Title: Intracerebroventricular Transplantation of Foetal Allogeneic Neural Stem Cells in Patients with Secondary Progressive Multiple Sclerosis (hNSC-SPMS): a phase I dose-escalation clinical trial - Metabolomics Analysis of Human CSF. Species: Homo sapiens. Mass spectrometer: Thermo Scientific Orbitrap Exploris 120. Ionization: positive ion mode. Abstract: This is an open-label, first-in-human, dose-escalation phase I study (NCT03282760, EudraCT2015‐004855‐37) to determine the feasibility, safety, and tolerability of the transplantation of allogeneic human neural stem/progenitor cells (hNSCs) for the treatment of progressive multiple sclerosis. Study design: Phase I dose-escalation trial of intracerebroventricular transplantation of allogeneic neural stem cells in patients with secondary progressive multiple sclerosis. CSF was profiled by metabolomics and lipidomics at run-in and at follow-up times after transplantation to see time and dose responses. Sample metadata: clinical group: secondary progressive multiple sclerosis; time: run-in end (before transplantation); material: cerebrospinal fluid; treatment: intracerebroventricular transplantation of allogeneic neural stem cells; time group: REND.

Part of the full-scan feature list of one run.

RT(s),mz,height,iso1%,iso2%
177,554.1762,5.1e6,46,27
177,74.0964,9.3e5,-,-
178,144.9822,3.6e6,-,-
178,146.9804,1.8e6,-,-
178,485.1128,1.7e6,-,-
178,376.3186,9.7e5,24,-
180,709.1487,6.8e6,66,49
180,704.1934,1.3e6,63,43
181,256.2635,5.0e6,17,1
181,90.9768,2.0e6,-,-
181,158.9641,1.2e6,-,-
183,282.2791,3.6e7,20,2
183,635.1297,4.9e6,54,34
184,703.1173,2.9e6,56,36
184,630.1745,2.4e6,52,32
184,595.1373,1.2e6,49,33
184,113.0711,8.2e5,-,-
185,649.1456,1.2e6,53,34
186,282.2792,3.2e6,18,2
187,499.1284,1.3e7,44,23
187,494.1731,5.1e6,40,21
187,445.1202,3.2e6,30,20
187,477.1465,1.0e6,32,23
188,376.3186,1.0e7,24,3
188,354.3368,2.8e6,23,3
188,408.3085,1.7e6,23,3
188,336.3262,1.0e6,23,-
188,74.0964,8.8e5,-,-
188,455.3345,1.2e6,27,3
190,529.3714,1.1e6,28,5
191,485.3451,1.6e6,28,5
191,441.3188,1.6e6,25,3
194,619.0985,3.4e6,54,36
194,614.1431,8.3e5,53,30
196,359.3157,1.8e6,23,2
196,341.3051,9.9e5,23,3
197,695.0967,2.6e6,60,42
197,690.1413,1.6e6,62,44
197,635.1301,9.0e5,48,29
197,647.1662,6.0e6,59,37
197,642.2109,4.0e6,58,37
199,619.0990,1.6e6,47,32
199,248.0590,8.7e5,-,-
199,628.1954,9.6e7,57,37
199,657.1297,1.1e6,37,-
200,633.1503,4.8e8,58,44
200,223.0637,2.0e7,7,8
200,593.1581,1.9e7,49,30
200,371.1013,1.7e7,18,16
200,445.1202,8.1e6,26,18
200,611.1686,4.8e6,41,27
200,701.1381,3.8e6,-,-
200,355.0700,3.6e6,-,-
200,224.0633,3.2e6,5,8
200,656.2266,3.0e6,51,38
200,577.1269,1.4e6,37,25
200,649.1246,1.2e6,-,-
200,389.1119,1.2e6,29,16
200,650.1248,8.7e5,-,-
200,241.0743,1.1e6,-,-
200,297.0825,1.1e6,-,-
200,655.1326,2.8e6,64,-
200,702.1385,2.3e6,59,25
201,74.0964,8.3e5,-,-
202,702.2140,8.7e5,56,32
202,785.1465,4.0e6,68,54
204,359.3157,1.6e6,22,2
204,381.2976,1.4e6,22,3
205,783.1674,5.5e6,74,54
205,778.2122,1.4e6,70,53
207,707.1695,1.1e6,57,41
209,675.4236,9.1e5,45,12
210,762.1808,9.1e5,67,47
210,783.1674,3.0e6,70,52
211,917.1532,8.9e5,78,64
215,785.1467,9.9e5,63,49
216,310.3105,3.9e6,22,2
217,723.1649,1.0e6,60,45
218,721.1851,6.9e6,69,49
218,716.2298,3.2e6,61,43
218,362.9264,1.6e6,-,-
220,709.1488,1.6e6,59,43
221,146.9804,1.4e6,-,-
223,336.3262,1.9e6,24,3
223,785.1477,1.9e6,66,52
223,81.0448,1.9e6,-,-
223,924.2707,1.1e6,80,77
224,568.1919,7.2e6,44,28
224,573.1472,1.9e7,48,26
224,519.1390,2.7e6,43,25
224,74.0964,9.6e5,-,-
225,741.1960,6.1e6,65,48
225,781.1879,1.6e8,72,60
225,776.2329,5.3e7,69,57
225,709.1488,3.2e6,51,40
225,804.1708,3.1e6,73,38
225,930.2266,2.5e6,-,-
225,557.4026,8.8e5,34,-
225,802.2478,8.7e5,-,-
226,932.2241,1.2e6,-,-
226,803.1702,4.5e6,-,-
226,81.0448,3.3e6,5,-
226,113.0711,1.9e6,-,-
226,124.0871,1.8e6,-,-
226,83.0605,1.6e6,-,-
227,804.2649,2.8e6,78,52
227,559.1316,2.7e6,43,25
227,931.2249,2.0e6,-,-
227,485.1128,1.4e6,36,22
227,929.2257,3.1e6,-,-
227,425.2148,2.7e6,21,3
227,633.1506,2.6e6,51,33
227,74.0964,1.5e6,-,-
227,513.3765,1.4e6,26,-
227,608.8772,1.2e6,-,-
227,540.8897,1.1e6,-,-
227,226.9515,2.3e7,3,1
227,90.9768,1.4e7,-,-
227,430.9139,7.5e6,7,-
227,362.9265,6.6e6,6,2
227,158.9641,6.1e6,-,-
227,498.9015,4.9e6,9,4
227,566.8889,3.9e6,8,-
227,294.9390,2.7e6,-,-
227,702.8641,2.5e6,11,-
227,634.8765,2.5e6,11,-
227,770.8513,1.7e6,-,-
227,838.8389,1.4e6,13,-
227,906.8259,1.0e6,-,-
227,247.1666,5.8e6,12,-
227,102.1279,1.6e6,-,-
228,144.9822,3.6e7,4,50
228,797.1621,1.6e7,72,61
228,121.9663,1.5e6,-,-
228,140.0683,1.1e6,-,-
228,123.9645,9.5e5,-,-
228,103.9555,8.3e5,-,-
228,440.8693,8.3e5,-,-
228,223.9884,2.2e6,-,-
228,304.8944,1.6e6,-,-
228,94.0452,6.3e6,-,-
228,132.5313,2.8e6,-,-
228,82.5371,2.5e6,-,-
228,80.0495,1.7e6,-,-
228,73.5318,1.1e6,-,-
228,151.0353,8.9e5,-,-
228,95.0439,8.5e5,-,-
228,111.0203,6.9e7,-,-
228,112.0181,2.7e7,-,-
228,99.5124,1.4e7,-,-
228,90.5070,8.4e6,-,-
228,109.5218,8.3e6,-,-
228,131.5336,7.5e6,-,-
228,99.0136,6.0e6,10,5
228,111.5220,5.7e6,-,-
228,100.5101,5.3e6,-,-
228,98.0138,5.0e6,-,-
228,139.9880,4.5e6,5,40
228,89.0084,4.5e6,-,-
228,113.0169,4.1e6,-,-
228,186.9810,4.1e6,6,15
228,111.5192,3.5e6,-,-
228,68.9935,3.3e6,-,-
228,90.5260,3.1e6,-,-
228,407.0662,3.1e6,76,-
228,408.0658,2.8e6,57,-
228,181.9883,2.8e6,-,-
228,112.5197,2.4e6,-,-
228,140.9618,1.4e6,-,-
228,156.9906,1.3e6,-,-
228,153.9934,1.2e6,-,-
228,112.5182,1.2e6,-,-
228,140.9958,1.1e6,-,-
228,112.9669,9.1e5,-,-
228,100.0114,8.9e5,-,-
229,102.0340,6.9e6,-,-
229,328.9155,4.0e6,8,18
229,138.9954,2.1e6,-,-
229,81.5206,1.9e6,-,-
229,209.0130,1.6e6,-,-
229,167.0128,1.2e6,-,-
229,125.9864,9.6e5,-,-
229,184.0015,8.9e5,-,-
229,122.5473,8.8e5,-,-
229,182.9851,5.6e7,6,21
229,141.9586,2.4e7,4,-
229,205.0171,7.7e6,8,56
229,287.8889,5.5e6,5,15
229,163.9906,4.7e6,6,37
229,130.5217,2.5e6,-,-
229,112.5278,1.9e6,-,-
229,149.9528,1.5e6,-,-
229,183.9856,1.3e6,37,-
229,305.8995,1.2e6,-,-
229,155.9907,9.7e5,13,30
229,433.2977,9.4e5,57,-
229,295.8831,8.3e5,-,-
229,154.9902,4.5e7,4,-
229,109.0226,1.4e7,-,-
229,97.5146,7.0e6,-,-
